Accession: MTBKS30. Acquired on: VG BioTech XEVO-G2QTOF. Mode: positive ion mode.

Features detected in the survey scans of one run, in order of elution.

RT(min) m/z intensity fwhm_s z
4.06 125.095 1.7e2 8 -
4.06 488.280 1.3e2 7 -
4.08 189.125 3.0e2 12 -
4.08 492.204 2.5e2 16 1
4.08 163.059 2.1e2 8 -
4.08 654.253 1.6e2 7 -
4.10 210.156 4.1e2 8 -
4.10 434.269 4.0e2 9 -
4.10 211.132 2.4e2 18 -
4.10 153.125 2.0e2 10 -
4.12 301.180 4.8e2 12 -
4.12 642.294 3.3e2 16 -
4.12 233.153 2.6e2 17 -
4.12 158.001 2.4e2 9 -
4.12 517.252 2.0e2 14 -
4.12 640.271 1.6e2 11 -
4.14 175.151 7.5e2 7 -
4.14 624.305 6.5e2 10 -
4.14 182.190 4.8e2 8 -
4.14 197.119 4.4e2 17 -
4.14 317.213 2.3e2 16 -
4.14 285.219 2.1e2 16 -
4.14 470.248 1.8e2 18 -
4.14 130.968 1.7e2 12 -
4.18 504.261 7.1e2 13 -
4.18 221.155 2.2e2 20 -
4.21 541.360 2.3e2 11 -
4.21 711.288 2.1e2 11 -
4.21 125.093 1.8e2 15 -
4.23 505.247 2.5e2 14 -
4.23 591.289 2.2e2 9 -
4.23 110.019 2.0e2 11 -
4.23 627.302 1.6e2 9 -
4.25 665.213 8.4e2 16 -
4.25 501.248 5.9e2 8 -
4.25 519.255 5.1e2 13 -
4.25 622.349 4.0e2 13 -
4.25 207.145 3.6e2 11 -
4.25 754.329 2.2e2 15 -
4.25 677.218 2.0e2 9 -
4.25 417.153 1.8e2 21 -
4.28 565.209 4.7e2 18 -
4.28 387.199 3.7e2 15 -
4.28 455.275 2.9e2 8 -
4.28 251.177 2.8e2 9 -
4.28 521.266 1.9e2 21 -
4.32 253.180 6.7e2 13 -
4.32 425.301 4.0e2 14 -
4.32 221.151 2.0e2 14 -
4.34 453.262 7.8e2 11 -
4.34 471.272 6.6e2 12 -
4.34 469.259 5.8e2 11 -
4.34 235.169 3.7e2 40 -
4.34 183.065 3.1e2 12 -
4.34 130.965 2.0e2 15 -
4.34 199.149 1.8e2 21 -
4.34 553.236 1.7e2 15 -
4.36 173.133 7.7e2 11 -
4.36 195.064 6.7e2 11 -
4.36 147.116 5.0e2 18 -
4.36 187.061 4.7e2 10 -
4.36 149.129 4.4e2 14 -
4.36 178.058 4.2e2 10 -
4.36 469.249 3.8e2 8 -
4.36 340.107 2.2e2 8 -
4.36 159.118 2.1e2 18 -
4.36 269.187 1.9e2 13 -
4.36 223.129 1.7e2 15 -
4.36 447.209 1.5e2 11 -
4.38 305.244 3.6e2 9 -
4.38 605.358 2.8e2 14 -
4.38 145.101 2.8e2 13 -
4.38 475.298 2.5e2 10 -
4.38 195.139 1.5e2 17 -
4.40 257.191 8.3e2 8 -
4.40 285.183 6.5e2 10 -
4.40 217.156 2.5e2 20 -
4.40 177.162 2.2e2 9 -
4.40 121.100 2.2e2 12 -
4.40 153.091 2.0e2 17 -
4.40 690.270 2.0e2 15 -
4.40 153.127 1.7e2 10 -
4.40 433.233 1.7e2 11 -
4.40 569.247 1.7e2 7 -
4.44 158.959 4.2e2 9 -
4.44 163.146 3.5e2 9 -
4.44 623.269 3.4e2 24 -
4.44 577.272 3.3e2 10 -
4.44 640.258 2.7e2 8 -
4.44 550.210 2.3e2 10 -
4.44 638.282 1.5e2 8 -
4.46 409.161 7.3e2 12 -
4.46 1169.402 4.5e2 8 -
4.46 421.272 4.3e2 5 -
4.46 405.285 3.6e2 10 -
4.46 753.331 3.3e2 6 -
4.46 227.162 2.9e2 22 -
4.46 549.195 2.2e2 9 -
4.46 473.289 1.8e2 10 -
4.48 485.254 4.8e2 5 -
4.48 369.116 2.4e2 27 -
4.50 201.163 5.5e2 30 -
4.50 583.212 4.5e2 14 -
4.50 467.234 3.9e2 15 -
4.51 737.329 3.5e2 13 -
4.51 205.120 2.3e2 10 -
4.53 325.108 4.5e2 7 -
4.53 551.224 4.1e2 10 -
4.53 485.242 4.0e2 17 -
4.53 592.203 2.9e2 10 -
4.58 167.070 6.7e2 7 -
4.61 1210.525 5.6e2 12 -
4.64 433.237 4.7e2 15 -
4.64 265.158 3.5e2 14 -
4.64 125.058 2.1e2 12 -
4.64 406.199 2.0e2 13 -
4.64 454.191 1.9e2 20 -
4.66 325.114 8.1e2 12 -
4.66 769.323 7.0e2 6 -
4.66 345.234 6.8e2 16 -
4.71 567.218 5.5e2 12 -
4.71 143.070 3.4e2 17 -
4.71 285.187 3.3e2 15 -
4.71 475.304 2.7e2 14 -
4.71 125.094 2.2e2 16 -
4.71 435.249 2.1e2 32 -
4.74 1064.485 6.7e2 12 -
4.74 285.221 4.3e2 11 -
4.74 147.118 3.8e2 13 -
4.76 173.132 7.4e2 7 -
4.76 451.246 5.4e2 20 -
4.76 207.066 5.2e2 11 -
4.76 213.184 4.5e2 9 -
4.76 109.028 3.9e2 11 -
4.76 247.168 2.2e2 9 -
4.78 569.239 7.4e2 10 -
4.78 407.304 5.7e2 10 -
4.78 195.065 4.8e2 16 -
4.78 151.112 3.0e2 29 -
4.78 151.075 2.9e2 13 -
4.78 595.300 2.8e2 24 -
4.78 613.298 2.0e2 7 -
4.83 627.280 5.6e2 7 -
4.83 233.154 3.1e2 13 -
4.83 501.159 3.1e2 14 -
4.83 1067.508 2.8e2 14 -
4.85 161.131 2.5e2 26 -
4.88 231.050 4.6e2 14 -
4.88 557.267 2.4e2 18 -
4.88 397.218 1.8e2 16 -
4.90 467.240 8.4e2 10 -
4.90 552.229 6.6e2 20 1
4.90 301.181 5.7e2 12 -
4.90 178.059 3.2e2 36 -
4.90 523.216 2.4e2 15 -
4.95 549.209 7.1e2 20 -
4.95 285.226 6.6e2 9 -
4.95 299.197 5.7e2 5 -
4.95 207.138 5.6e2 31 -
4.95 387.265 5.0e2 8 -
4.95 239.179 4.8e2 22 -
4.95 321.242 3.8e2 27 -
4.95 449.227 3.6e2 15 -
4.95 199.146 3.4e2 17 -
4.95 319.229 2.4e2 7 -
4.97 453.263 5.4e2 19 -
4.97 287.200 4.8e2 11 -
4.97 145.049 4.2e2 13 -
4.97 568.236 3.1e2 15 -
4.97 235.170 2.8e2 22 -
4.97 85.029 2.1e2 17 -
4.97 539.269 1.8e2 19 -
5.00 291.212 5.3e2 10 -
5.00 609.341 4.3e2 9 -
5.00 125.059 2.6e2 12 -
5.03 721.333 6.1e2 8 -
5.03 458.297 6.0e2 13 -
5.03 109.028 5.3e2 13 -
5.03 583.230 5.1e2 17 -
5.03 367.118 3.8e2 15 -
5.03 483.312 3.2e2 19 -
5.07 637.326 4.1e2 15 -
5.07 557.257 3.3e2 21 -
5.07 286.223 3.2e2 17 -
5.07 287.236 3.1e2 15 -
5.07 452.245 2.1e2 11 -
5.07 189.127 2.1e2 23 -
5.07 302.218 1.9e2 14 -
5.10 249.148 7.0e2 17 -
5.10 149.132 6.1e2 14 -
5.10 548.307 2.7e2 8 -
5.10 195.138 2.5e2 18 -
5.10 381.137 2.5e2 22 -
5.10 325.111 2.3e2 14 -
5.12 219.174 8.5e2 13 -
5.12 201.163 8.1e2 13 -
5.12 707.359 7.7e2 8 -
5.12 541.207 5.4e2 8 -
5.12 845.297 3.8e2 13 -
5.12 221.193 3.4e2 9 -
5.12 241.214 2.8e2 19 -
5.12 145.100 2.5e2 35 -
5.12 460.304 2.4e2 12 -
5.12 845.330 1.4e2 9 -
5.14 844.306 7.0e2 17 -
5.14 455.278 6.6e2 15 -
5.14 889.367 5.7e2 7 -
5.14 158.961 4.4e2 15 -
5.14 671.338 4.3e2 7 -
5.14 787.323 3.5e2 15 -
5.14 121.101 3.3e2 45 -
5.14 890.348 3.1e2 13 -
5.14 601.234 2.8e2 15 -
5.16 365.142 7.9e2 10 -
5.16 437.267 5.4e2 9 -
5.16 569.238 5.0e2 24 -
5.16 427.320 3.5e2 7 -
5.16 483.239 3.4e2 17 -
5.16 299.204 2.4e2 13 -
5.20 399.145 8.1e2 5 -
5.20 485.245 5.9e2 13 -
5.20 267.210 4.8e2 7 -
5.20 830.301 4.4e2 9 -
5.20 287.242 3.9e2 7 -
5.20 161.132 3.0e2 39 -
5.20 181.123 2.7e2 15 -
5.20 553.247 2.6e2 13 -
5.20 307.259 2.3e2 9 -
5.20 187.145 2.1e2 14 -
5.20 112.019 1.4e2 15 -
5.22 159.115 5.3e2 13 -
5.22 679.375 4.3e2 10 -
5.22 325.120 4.3e2 13 -
5.22 533.279 3.0e2 16 -
5.22 217.160 2.9e2 41 -
5.22 443.273 2.9e2 10 -
5.22 625.247 2.2e2 9 -
5.24 860.319 4.3e2 18 -
5.27 221.190 5.0e2 20 -
5.27 1090.529 3.2e2 11 -
5.27 888.366 3.2e2 15 -
5.27 1107.523 3.1e2 6 -
5.27 143.107 3.0e2 13 -
5.27 485.307 2.5e2 13 -
5.27 849.313 2.5e2 9 -
5.29 1089.507 8.4e2 15 1
5.29 1053.487 6.1e2 15 -
5.29 551.277 5.1e2 13 -
5.29 141.091 4.6e2 8 -
5.29 1169.491 4.1e2 13 -
5.29 319.222 3.4e2 12 -
5.29 569.292 3.2e2 15 -
5.29 831.306 2.8e2 15 -
5.34 1106.486 8.3e2 16 -
5.34 550.213 2.3e2 11 -
5.34 109.067 2.0e2 8 -
5.37 1152.469 6.2e2 16 -
5.37 413.208 5.7e2 11 -
5.37 1162.464 5.6e2 14 -
5.37 398.129 5.1e2 11 1
5.37 1193.959 5.0e2 8 -
5.37 1147.430 4.7e2 13 -
5.37 1042.536 4.4e2 13 -
5.37 421.271 3.6e2 28 -
5.37 263.140 2.1e2 21 -
5.37 217.156 2.0e2 15 -
5.40 405.283 8.2e2 20 -
5.40 1192.450 7.6e2 11 1
5.40 1493.071 7.1e2 11 2
5.40 1453.582 6.9e2 11 -
5.40 1183.946 5.7e2 11 -
5.40 1161.476 5.4e2 9 2
5.40 1461.593 5.0e2 11 2
5.40 586.214 4.7e2 15 -
5.40 432.225 4.7e2 16 -
5.40 1454.103 4.6e2 8 -
5.40 107.085 4.5e2 26 -
5.40 935.395 3.8e2 11 -
5.40 1143.969 3.6e2 9 2
5.40 379.125 2.0e2 18 -
5.40 892.357 1.5e2 13 -
5.42 459.312 6.5e2 16 -
5.42 281.154 6.4e2 8 -
5.42 1071.525 4.0e2 16 -
5.42 459.301 2.9e2 9 -
5.42 344.147 2.7e2 9 -
5.42 318.173 2.2e2 16 -
5.42 987.531 1.8e2 9 -
5.42 1495.062 1.6e2 8 -
5.47 710.312 7.3e2 19 -
5.47 151.075 5.9e2 21 -
5.47 1071.494 5.1e2 8 -
5.47 571.316 3.7e2 14 -
5.47 503.318 3.5e2 9 -
5.47 299.200 3.0e2 13 -
5.47 1444.065 2.0e2 9 -
5.47 1463.584 2.0e2 10 -
5.47 1174.487 1.9e2 13 -
5.47 1102.526 1.5e2 15 -
5.50 653.254 7.3e2 14 1
5.50 306.251 1.9e2 26 -
5.53 553.302 5.6e2 19 -
5.53 147.115 3.8e2 24 -
5.53 199.146 3.5e2 20 -
5.53 485.320 2.8e2 17 -
5.53 95.085 2.6e2 32 -
5.55 285.218 5.0e2 16 -
5.55 177.161 3.2e2 8 -
5.55 567.277 2.8e2 17 -
5.55 639.187 2.7e2 17 -
5.55 553.291 2.4e2 26 -
5.55 119.086 2.3e2 8 -
5.62 319.226 3.8e2 19 -
5.62 869.343 3.2e2 8 -
5.62 219.177 3.0e2 16 -
5.62 624.288 1.4e2 13 -
5.64 451.253 7.3e2 7 -
5.64 145.050 4.8e2 16 -
5.64 567.221 3.8e2 13 -
5.64 209.155 3.7e2 10 -
5.64 277.217 3.5e2 7 -
5.64 851.346 2.8e2 14 -
5.64 143.105 2.4e2 8 -
5.64 237.187 1.9e2 13 -
5.64 123.116 1.8e2 14 -
5.66 109.028 8.2e2 7 -
5.66 633.326 7.2e2 13 -
5.66 465.294 3.8e2 9 -
5.66 408.291 3.8e2 19 -
5.66 387.266 2.9e2 12 -
5.66 293.213 2.7e2 32 -
5.66 209.151 2.6e2 28 -
5.66 288.247 2.0e2 14 -
5.66 499.305 1.7e2 17 -
5.71 281.155 7.1e2 11 -
5.71 647.379 4.6e2 6 -
5.71 329.245 4.5e2 11 -
5.71 293.217 3.9e2 14 -
5.71 158.962 3.7e2 16 -
5.74 231.049 7.6e2 14 -
5.74 237.166 4.7e2 10 -
5.74 468.253 3.8e2 10 -
5.74 293.285 2.6e2 11 -
5.74 991.542 2.1e2 12 -
5.74 534.287 2.1e2 11 -
5.74 271.205 1.9e2 18 -
5.74 963.365 1.8e2 10 -
5.76 273.222 7.3e2 13 -
5.78 147.117 5.4e2 16 -
5.78 981.373 5.1e2 7 -
5.78 365.140 4.6e2 16 -
5.78 253.191 4.1e2 16 -
5.78 231.057 3.9e2 10 -
5.78 465.215 2.1e2 21 -
5.78 423.246 1.5e2 12 -
5.81 235.205 8.2e2 5 -
5.81 305.245 8.0e2 12 -
5.81 1333.614 7.6e2 10 -
5.81 765.371 6.9e2 5 -
5.81 149.133 4.5e2 8 -
5.81 472.280 2.3e2 20 -
5.85 470.250 7.9e2 15 -
5.85 1055.507 7.6e2 11 -
5.85 1037.477 6.3e2 7 -
5.85 1173.487 6.0e2 7 -
5.85 630.310 3.6e2 7 -
5.85 413.204 1.3e2 15 -
5.88 1073.498 8.1e2 20 -
5.88 265.158 5.8e2 12 -
5.88 1055.475 4.9e2 7 -
5.88 736.314 3.2e2 4 -
5.88 151.072 2.6e2 13 -
5.90 749.381 2.1e2 5 -
5.92 535.295 7.3e2 15 -
5.92 532.329 4.3e2 8 -
5.92 259.210 2.4e2 6 -
5.92 173.131 1.9e2 13 -
5.92 141.090 1.7e2 16 -
5.97 109.100 3.0e2 30 -
5.97 195.066 3.0e2 13 -
5.97 145.049 2.1e2 6 -
5.97 457.292 2.1e2 11 -
5.97 530.313 2.0e2 6 -
5.97 483.304 2.0e2 7 -
5.97 327.199 1.9e2 8 -
5.98 600.298 4.5e2 8 -
5.98 549.268 3.8e2 7 -
5.98 733.379 3.4e2 9 -
5.98 147.115 3.3e2 7 -
5.98 314.140 2.2e2 7 -
5.98 173.134 1.6e2 15 -
5.98 484.318 1.6e2 8 -
5.99 265.155 3.4e2 1 -
5.99 112.019 2.6e2 7 -
5.99 455.270 1.5e2 8 -
5.99 576.291 1.5e2 12 -
5.99 536.302 1.4e2 5 -
5.99 857.323 4.0e2 5 -
5.99 536.286 1.7e2 12 -
5.99 734.371 1.6e2 5 -
